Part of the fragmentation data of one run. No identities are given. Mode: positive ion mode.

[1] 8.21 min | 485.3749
#m/z | relative abundance
95.0820 | 0.07
129.0937 | 0.07
167.1105 | 0.07
171.0957 | 0.08
189.1117 | 0.06
193.0457 | 0.06
203.1263 | 0.09
227.1376 | 0.09
239.1600 | 0.06
243.2264 | 0.08
345.2204 | 0.09
437.2613 | 0.07
483.3604 | 0.08
485.3802 | 1.00

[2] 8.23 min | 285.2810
#m/z | relative abundance
97.0625 | 0.67
97.0964 | 0.99
103.0795 | 0.68
111.0850 | 0.91
125.1281 | 0.61
145.1330 | 0.55
160.0691 | 0.59
187.1763 | 0.55
191.1873 | 0.83
195.1751 | 0.59
207.2093 | 0.76
242.2782 | 1.00
247.2376 | 0.72
253.1980 | 0.59

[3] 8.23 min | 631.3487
#m/z | relative abundance
205.1186 | 0.17
239.1011 | 0.24
283.1270 | 0.22
317.1872 | 0.18
419.3001 | 0.21
463.4133 | 0.18
511.4179 | 1.00
512.3375 | 0.18
512.4135 | 0.26
551.4092 | 0.41
552.4014 | 0.19
628.4502 | 0.21
629.4298 | 0.26
629.4529 | 0.31

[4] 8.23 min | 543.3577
#m/z | relative abundance
89.0579 | 0.13
111.0423 | 0.08
133.0847 | 0.09
177.1026 | 0.09
187.1419 | 0.08
213.1075 | 0.08
239.1411 | 0.23
257.2447 | 0.08
275.1212 | 0.07
347.2050 | 0.08
463.3959 | 1.00
464.4031 | 0.36
541.3649 | 0.13
541.4214 | 0.07

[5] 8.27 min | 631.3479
#m/z | relative abundance
167.1015 | 0.01
265.1039 | 0.03
342.0188 | 0.01
355.0610 | 0.03
371.1009 | 0.02
372.1009 | 0.02
373.0962 | 0.02
445.1085 | 0.01
511.3903 | 0.05
512.3971 | 0.02
551.4475 | 0.03
552.4542 | 0.03
629.4688 | 0.04
631.3436 | 1.00

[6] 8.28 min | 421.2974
#m/z | relative abundance
149.0589 | 0.46
161.1362 | 0.09
164.0845 | 0.11
174.0979 | 0.11
177.0145 | 0.12
181.0855 | 0.13
231.2100 | 0.09
255.2335 | 1.00
256.2393 | 0.21
281.1993 | 0.10
315.2451 | 0.10
321.1437 | 0.12
381.3688 | 0.10
419.1817 | 0.10

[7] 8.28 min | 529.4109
#m/z | relative abundance
97.1046 | 0.07
135.1174 | 0.07
171.1167 | 0.11
227.0211 | 0.06
228.1189 | 0.08
229.1090 | 0.06
255.1159 | 0.06
271.2217 | 0.08
273.1573 | 0.11
273.2070 | 0.05
297.2335 | 0.06
327.1335 | 0.07
527.3820 | 0.06
529.4094 | 1.00

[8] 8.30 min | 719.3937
#m/z | relative abundance
142.1224 | 0.02
145.1037 | 0.02
215.1519 | 0.02
327.0757 | 0.02
423.3620 | 0.02
430.2740 | 0.01
599.4359 | 0.10
599.5187 | 0.03
600.4271 | 0.04
617.4639 | 0.01
639.4640 | 0.02
639.4925 | 0.02
717.4785 | 0.03
719.3882 | 1.00

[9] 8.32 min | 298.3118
#m/z | relative abundance
103.0708 | 0.08
104.0791 | 0.10
181.0863 | 0.05
229.2135 | 0.11
230.2330 | 0.06
241.2123 | 0.08
241.8568 | 0.05
247.2196 | 0.06
248.2252 | 0.08
249.9824 | 0.07
256.2688 | 0.07
257.2464 | 1.00
258.2514 | 0.23
276.2693 | 0.10

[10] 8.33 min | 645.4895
#m/z | relative abundance
95.0388 | 0.42
99.0864 | 0.42
103.0651 | 0.38
249.1105 | 0.54
271.2458 | 0.64
283.1947 | 0.42
322.2321 | 0.49
342.2918 | 0.40
357.3197 | 0.42
489.3918 | 0.50
551.4550 | 0.62
565.3247 | 0.43
568.5206 | 0.71
643.4558 | 1.00

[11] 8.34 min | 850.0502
#m/z | relative abundance
175.9965 | 0.05
245.9391 | 0.07
299.9287 | 0.06
313.3033 | 0.05
676.0072 | 0.09
731.5312 | 0.15
749.5435 | 0.17
750.5398 | 0.21
751.5690 | 0.09
808.0071 | 1.00
809.0126 | 0.31
846.5836 | 0.07
847.5906 | 0.08
850.0474 | 0.17

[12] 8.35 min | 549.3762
#m/z | relative abundance
81.0320 | 0.12
107.0897 | 0.10
109.0612 | 0.09
115.9573 | 0.13
159.1137 | 0.11
164.1169 | 0.15
213.1191 | 0.14
239.1321 | 0.25
257.2363 | 0.13
268.1916 | 0.10
311.2493 | 0.11
546.4382 | 0.11
547.4019 | 0.36
549.3741 | 1.00

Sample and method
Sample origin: Homo sapiens
Mass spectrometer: maXis
Preparation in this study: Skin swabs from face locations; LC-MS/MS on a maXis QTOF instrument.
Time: end of washout, week 4
Material: facial skin swab
Treatment: no cleanser (washout, water only)
Project: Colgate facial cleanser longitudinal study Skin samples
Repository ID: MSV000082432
